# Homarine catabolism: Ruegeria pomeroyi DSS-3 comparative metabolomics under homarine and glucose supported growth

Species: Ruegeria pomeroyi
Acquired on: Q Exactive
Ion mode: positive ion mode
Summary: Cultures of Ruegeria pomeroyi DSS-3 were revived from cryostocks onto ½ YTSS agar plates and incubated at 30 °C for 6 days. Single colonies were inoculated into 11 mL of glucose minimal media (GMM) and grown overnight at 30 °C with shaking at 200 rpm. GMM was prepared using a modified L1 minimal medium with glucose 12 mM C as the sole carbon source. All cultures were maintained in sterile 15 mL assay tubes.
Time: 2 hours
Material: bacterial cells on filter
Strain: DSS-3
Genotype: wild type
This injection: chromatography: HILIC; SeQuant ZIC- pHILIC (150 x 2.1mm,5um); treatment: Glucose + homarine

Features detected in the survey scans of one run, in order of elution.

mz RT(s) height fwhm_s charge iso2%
100.113 1090 1.1e5 101 1 -
158.077 1091 4.0e4 170 - -
156.077 1093 1.1e5 290 - -
136.062 1093 3.9e4 156 - -
401.887 1093 2.5e4 94 - -
117.114 1096 2.6e4 295 - -
60.058 1097 2.0e5 20 - -
400.888 1097 8.5e4 348 - -
125.082 1097 3.1e4 33 - -
80.050 1099 9.7e4 74 1 -
179.035 1100 1.6e4 80 - -
111.069 1101 1.3e5 160 - -
382.877 1101 2.2e4 178 - -
300.928 1101 1.6e4 111 - -
141.001 1102 9.2e4 46 - -
392.960 1103 1.9e4 72 - -
422.869 1105 2.1e4 132 - -
270.148 1106 1.5e4 56 - -
124.041 1108 2.5e4 17 - -
125.038 1110 3.3e4 191 - -
123.041 1113 1.8e5 148 - -
469.938 1113 3.3e4 105 - -
396.916 1115 6.2e4 297 - -
60.058 1119 2.0e5 9 - -
136.022 1120 2.9e4 259 - -
91.030 1122 2.8e4 206 - -
367.094 1122 2.6e4 113 - -
125.082 1130 3.3e4 80 - -
320.969 1134 1.7e4 172 - -
391.961 1137 6.4e4 237 - -
140.082 1137 3.7e4 26 - -
152.047 1140 5.1e4 743 - -
112.062 1141 3.6e4 21 - -
265.112 1142 2.3e4 47 - -
269.125 1147 1.4e5 60 - -
124.041 1169 2.2e4 17 - -
130.086 1172 1.6e5 30 - -
191.077 1172 1.7e4 26 - -
169.095 1173 1.7e4 20 - -
84.081 1174 5.7e4 25 - -
148.116 1174 2.1e4 22 - -
60.058 1176 2.0e5 14 - -
124.076 1176 2.2e4 85 - -
500.890 1176 1.8e4 159 - -
91.055 1177 3.9e4 11 - -
105.043 1177 2.5e4 25 - -
244.933 1183 3.1e4 221 - -
216.095 1184 1.8e4 96 - -
395.920 1186 1.8e4 175 - -
60.058 1189 1.9e5 14 - -
74.061 1196 9.6e4 176 - -
96.958 1206 5.2e4 299 - -
125.082 1206 3.2e4 28 - -
143.040 1209 9.0e4 85 - -
159.031 1209 1.6e4 59 - -
117.066 1209 1.6e4 166 - -
60.058 1216 2.0e5 20 - -
224.100 1218 1.7e4 13 - -
75.056 1219 1.3e5 193 - -
124.041 1220 3.1e4 49 - -
60.067 1221 3.9e4 256 - -
75.056 1223 1.2e5 4 - -
138.105 1223 2.4e4 11 - -
153.077 1224 1.7e4 34 - -
127.050 1226 1.7e4 33 - -
186.185 1229 1.6e4 153 - -
163.033 1230 1.6e4 28 - -
197.101 1231 3.0e4 27 - -
75.056 1233 1.4e5 11 - -
176.116 1233 4.2e4 26 - -
125.082 1233 3.4e4 65 - -
179.035 1233 3.1e4 13 - -
184.130 1234 1.1e5 31 - -
61.068 1234 1.5e4 262 - -
167.104 1235 5.4e4 31 - -
125.038 1235 3.8e4 216 - -
158.093 1235 3.3e4 27 - -
457.879 1235 2.3e4 71 - -
164.136 1235 1.7e4 245 - -
266.915 1235 1.6e4 54 - -
187.131 1236 4.0e4 26 - -
130.098 1236 3.0e4 33 - -
127.075 1236 2.0e4 11 - -
304.900 1236 1.7e4 86 - -
216.095 1237 1.9e4 31 - -
264.101 1237 1.9e4 28 - -
138.091 1238 5.8e4 179 - -
138.105 1238 5.5e4 17 - -
322.910 1238 4.6e4 326 1 -
140.082 1238 4.5e4 89 - -
122.085 1238 3.9e4 28 - -
229.117 1238 2.4e4 34 - -
207.109 1239 8.6e4 28 - -
75.076 1239 1.9e4 18 - -
321.914 1239 1.6e4 19 - -
61.042 1241 2.8e4 118 - -
229.091 1242 3.1e4 25 - -
270.148 1242 1.6e4 82 - -
101.108 1244 2.3e4 147 - -
390.964 1244 2.1e4 80 - -
60.058 1246 2.0e5 4 - -
397.915 1246 1.7e4 188 - -
138.105 1248 3.9e4 11 - -
138.105 1265 1.8e4 11 - -
61.042 1267 3.0e4 18 - -
60.067 1272 3.2e4 11 - -
223.097 1277 1.1e5 680 - -
199.950 1282 1.8e4 42 - -
183.939 1282 1.7e4 29 - -
222.966 1285 2.9e4 35 - -
259.916 1286 2.4e4 49 - -
181.939 1287 4.9e4 52 1 -
216.095 1292 2.1e4 100 - -
294.973 1292 1.8e4 44 - -
185.941 1294 1.6e4 41 - -
92.037 1298 1.6e5 71 - -
95.050 1298 8.2e4 204 - -
96.958 1298 7.5e4 103 - -
74.061 1299 1.2e5 106 - -
60.058 1309 1.7e5 13 - -
316.188 1328 1.6e4 82 - -
128.107 1330 1.7e4 111 - -
256.101 1336 4.2e4 38 - -
140.959 1338 1.9e4 71 - -
124.059 1339 2.0e4 32 - -
140.082 1343 4.7e4 108 - -
178.058 1344 1.8e4 36 - -
278.903 1353 2.6e4 77 - -
124.087 1357 3.0e4 71 - -
218.937 1357 2.0e4 77 - -
136.950 1358 4.7e4 112 - -
124.041 1359 3.1e4 13 - -
74.061 1366 1.3e5 53 - -
112.062 1367 1.9e5 12 - -
72.082 1367 1.8e5 17 - -
80.050 1367 1.4e5 209 - -
100.076 1367 1.4e5 114 1 -
123.056 1367 1.3e5 9 - -
95.061 1367 1.2e5 14 - -
96.045 1367 8.7e4 22 - -
96.056 1367 7.9e4 11 - -
120.056 1367 5.8e4 9 - -
85.052 1367 4.7e4 18 - -
137.057 1367 3.1e4 10 - -
86.097 1367 3.1e4 12 - -
107.061 1367 3.0e4 7 - -
97.051 1367 2.8e4 15 - -
106.066 1367 1.6e4 11 - -
252.046 1368 4.4e4 37 - -
159.022 1368 2.8e4 11 - -
70.041 1368 2.6e4 5 - -
240.957 1368 2.1e4 21 - -
108.045 1368 1.7e4 17 - -
165.067 1369 4.4e4 16 - -
250.051 1369 1.9e4 23 - -
126.078 1369 1.6e4 25 - -
62.983 1370 1.4e5 281 - -
69.045 1370 3.6e4 17 - -
120.081 1370 1.6e4 7 - -
183.939 1370 1.5e4 10 - -
144.138 1371 1.8e4 62 - -
412.889 1371 1.6e4 80 - -
164.921 1372 3.7e4 138 - -
280.984 1372 2.8e4 56 - -
105.043 1372 2.8e4 11 - -
315.920 1372 2.3e4 41 - -
260.001 1372 1.9e4 29 - -
144.081 1372 1.6e4 27 - -
179.010 1373 5.0e4 59 - -
181.048 1373 4.7e4 141 - -
144.928 1374 1.4e5 268 - -
370.982 1374 2.9e4 71 - -
122.547 1374 2.4e4 23 - -
260.011 1374 1.6e4 35 - -
333.055 1374 1.6e4 21 - -
168.946 1375 4.3e4 117 - -
60.067 1375 3.6e4 131 - -
277.098 1375 3.1e4 26 - -
239.923 1375 2.1e4 28 - -
123.056 1376 9.0e4 64 - -
375.938 1376 5.5e4 88 - -
165.067 1376 4.6e4 68 - -
272.143 1378 7.4e4 47 1 -
176.139 1378 6.3e4 52 - -
120.024 1378 4.5e4 14 - -
419.893 1378 1.7e4 16 - -
212.986 1379 5.0e4 60 - -
107.086 1379 1.6e4 16 - -
203.956 1380 1.6e5 148 - -
112.062 1380 7.3e4 9 - -
284.867 1380 2.1e4 59 - -
124.041 1381 4.3e4 9 - -
240.918 1381 1.8e4 39 - -
297.960 1382 5.9e4 62 - -
475.885 1382 1.5e4 48 - -
374.904 1383 4.7e4 151 - -
153.958 1383 1.9e4 65 - -
218.896 1384 5.1e4 52 - -
184.038 1384 1.6e4 51 - -
219.930 1385 2.6e4 46 - -
273.960 1386 3.8e4 77 - -
239.932 1386 3.0e4 76 - -
163.033 1386 2.2e4 49 - -
419.915 1386 2.1e4 79 - -
263.911 1386 1.6e4 43 - -
226.936 1386 1.6e4 40 - -
178.903 1387 4.2e4 130 - -
334.090 1387 2.0e4 32 - -
125.038 1388 5.0e4 51 - -
260.912 1388 1.7e4 41 - -
141.014 1388 1.6e4 52 - -
186.912 1388 1.5e4 31 - -
304.937 1389 7.5e4 134 - -
197.009 1389 5.2e4 128 - -
124.041 1389 4.8e4 21 - -
234.918 1389 2.9e4 112 - -
203.007 1389 1.7e4 47 - -
120.973 1390 4.9e4 133 - -
261.946 1390 2.5e4 27 - -
335.945 1390 1.5e4 79 - -
154.948 1391 1.7e4 30 - -
215.974 1392 1.8e4 38 - -
343.896 1392 1.6e4 48 - -
217.950 1393 5.3e4 74 - -
143.011 1393 3.8e4 117 - -
256.984 1393 3.1e4 89 - -
142.948 1394 6.4e4 111 - -
238.898 1394 2.6e4 24 - -
277.924 1394 2.5e4 34 - -
277.958 1394 1.9e4 36 - -
144.043 1394 2.1e4 74 - -
198.906 1394 2.0e4 40 - -
300.966 1394 1.9e4 51 - -
300.923 1394 1.6e4 33 - -
96.958 1395 1.4e5 42 - -
136.950 1396 9.0e4 40 - -
122.007 1396 7.2e4 125 1 -
186.944 1396 5.9e4 136 - -
125.038 1396 5.6e4 13 - -
164.930 1397 5.1e4 61 - -
184.920 1397 1.7e4 69 - -
255.942 1397 1.6e4 39 - -
166.065 1398 5.7e4 150 - -
182.024 1398 5.6e4 135 - -
218.984 1399 5.1e4 77 - -
237.993 1399 1.7e4 38 - -
99.056 1400 1.0e5 43 - -
220.926 1401 3.4e4 66 - -
352.921 1401 2.2e4 72 - -
340.915 1402 2.1e4 61 - -
127.050 1402 1.7e4 48 - -
221.017 1403 3.8e4 88 - -
335.907 1405 1.7e4 41 - -
113.071 1406 1.3e5 36 - -
274.894 1406 1.8e4 78 - -
84.912 1406 1.7e4 12 - -
453.903 1407 4.6e4 55 - -
99.056 1409 1.1e5 5 - -
378.901 1409 4.4e4 87 - -
134.071 1409 1.5e4 28 - -
60.067 1410 2.3e4 10 - -
274.994 1412 3.3e4 99 - -
373.945 1412 2.7e4 81 - -
158.118 1412 2.0e4 28 - -
152.128 1412 2.1e4 65 - -
197.017 1413 8.3e4 116 - -
125.038 1413 5.6e4 13 - -
183.939 1413 2.0e4 28 - -
142.996 1414 1.6e4 26 - -
275.928 1415 2.5e4 101 - -
487.890 1415 2.1e4 62 - -
336.859 1415 1.9e4 31 - -
346.982 1416 4.1e4 77 - -
452.882 1416 3.9e4 98 - -
77.039 1416 2.2e4 41 - -
181.939 1417 5.5e4 43 - -
199.950 1417 2.8e4 17 - -
185.941 1417 2.3e4 22 - -
60.067 1417 2.0e4 5 - -
185.117 1417 1.9e4 32 - -
351.938 1418 5.6e4 95 - -
139.098 1418 2.6e4 9 - -
150.091 1418 1.7e4 141 - -
412.888 1419 2.0e4 29 - -
147.092 1419 1.7e4 7 - -
120.024 1420 1.0e5 31 - -
137.082 1420 4.4e4 14 - -
311.945 1421 3.7e4 65 - -
413.885 1421 1.8e4 80 - -
347.966 1421 1.7e4 31 - -
70.041 1421 1.6e4 19 - -
122.547 1422 2.0e4 9 - -
112.932 1422 1.7e4 13 - -
184.038 1423 1.7e4 55 - -
88.076 1424 1.7e5 213 - -
174.113 1424 2.8e4 58 - -
200.034 1424 1.8e4 53 - -
108.045 1424 1.8e4 25 - -
438.841 1425 1.9e4 83 - -
144.102 1425 1.9e4 47 - -
256.976 1425 1.6e4 63 - -
60.067 1427 2.5e4 21 - -
127.075 1427 2.0e4 9 - -
109.065 1427 1.7e4 33 - -
126.103 1429 1.5e5 8 - -
91.042 1429 1.9e4 35 - -
125.038 1430 5.3e4 11 - -
176.962 1430 2.2e4 29 - -
255.942 1430 1.8e4 11 - -
418.893 1430 4.0e4 102 - -
294.973 1430 2.0e4 25 - -
343.896 1430 1.7e4 7 - -
84.912 1430 1.7e4 12 - -
142.123 1430 1.5e4 36 - -
251.978 1432 2.2e4 69 - -
181.034 1432 1.9e4 26 - -
135.067 1432 1.9e4 10 - -
196.967 1432 1.8e4 63 - -
293.005 1432 1.7e4 65 - -
203.007 1432 1.6e4 22 - -
113.079 1433 1.7e4 24 - -
230.085 1434 1.8e4 39 - -
95.025 1434 1.7e4 9 - -
88.076 1435 2.0e5 12 - -
179.035 1435 4.3e4 33 - -
112.040 1435 1.6e4 13 - -
156.113 1435 1.6e4 10 - -
199.054 1435 1.5e4 11 - -
136.950 1436 9.0e4 54 - -
127.075 1436 2.0e4 19 - -
260.912 1436 1.7e4 30 - -
141.091 1437 2.2e4 10 - -
226.801 1437 1.7e4 23 - -
218.949 1438 1.9e4 69 - -
204.123 1438 1.6e4 6 - -
73.077 1439 4.5e4 82 - -
302.869 1439 2.2e4 29 - -
173.001 1439 2.2e4 30 - -
108.058 1439 2.1e4 32 - -
234.134 1439 1.9e4 26 - -
128.107 1439 1.9e4 7 - -
158.081 1439 1.8e4 22 - -
198.944 1439 1.6e4 12 - -
198.906 1440 2.0e4 33 - -
131.974 1440 1.7e4 23 - -
77.039 1441 2.5e4 19 - -
107.086 1441 1.7e4 18 - -
200.128 1441 1.6e4 10 - -
375.925 1441 1.5e4 18 - -
102.034 1442 5.2e4 34 - -
101.985 1442 2.7e4 64 - -
142.004 1442 2.0e4 38 - -
121.076 1442 1.7e4 16 - -
119.040 1443 1.7e5 128 - -
196.017 1443 2.4e4 18 - -
127.076 1443 2.3e4 15 - -
300.966 1443 2.3e4 21 - -
97.051 1443 1.8e4 9 - -
185.024 1444 3.3e4 63 - -
100.059 1444 1.6e4 9 - -
61.051 1445 2.4e4 28 - -
190.924 1445 2.0e4 16 - -
114.103 1445 1.8e4 13 - -
77.039 1446 2.7e4 6 - -
155.994 1446 2.3e4 24 - -
277.958 1446 2.1e4 31 - -
97.065 1446 2.1e4 53 - -
104.908 1446 1.9e4 41 - -
181.122 1446 1.7e4 33 - -
172.097 1446 1.7e4 9 - -
173.993 1446 1.7e4 19 - -
82.066 1446 1.6e4 6 - -
71.050 1447 1.6e4 8 - -
120.056 1448 2.1e4 37 - -
147.077 1448 1.7e4 15 - -
195.088 1448 1.6e4 24 - -
98.995 1449 2.9e4 114 - -
146.081 1449 2.3e4 50 - -
183.102 1449 2.2e4 53 - -
204.124 1449 2.1e4 14 - -
112.932 1449 1.7e4 28 - -
142.098 1449 1.7e5 21 - -
167.013 1449 6.6e4 120 - -
125.038 1450 6.5e4 16 - -
182.093 1450 2.1e4 5 - -
125.091 1450 2.1e4 14 - -
148.087 1450 2.1e4 12 - -
160.072 1450 2.0e4 33 - -
186.961 1450 1.8e4 7 - -
195.974 1451 4.5e4 56 - -
344.955 1451 3.0e4 72 - -
166.046 1451 2.4e4 86 - -
300.966 1451 2.0e4 13 - -
274.894 1451 2.0e4 22 - -
188.128 1451 1.9e4 32 - -
123.067 1451 1.8e4 32 - -
148.944 1451 1.8e4 22 - -
101.060 1452 2.4e4 19 - -
164.082 1452 2.2e4 16 - -
168.113 1452 2.1e4 17 - -
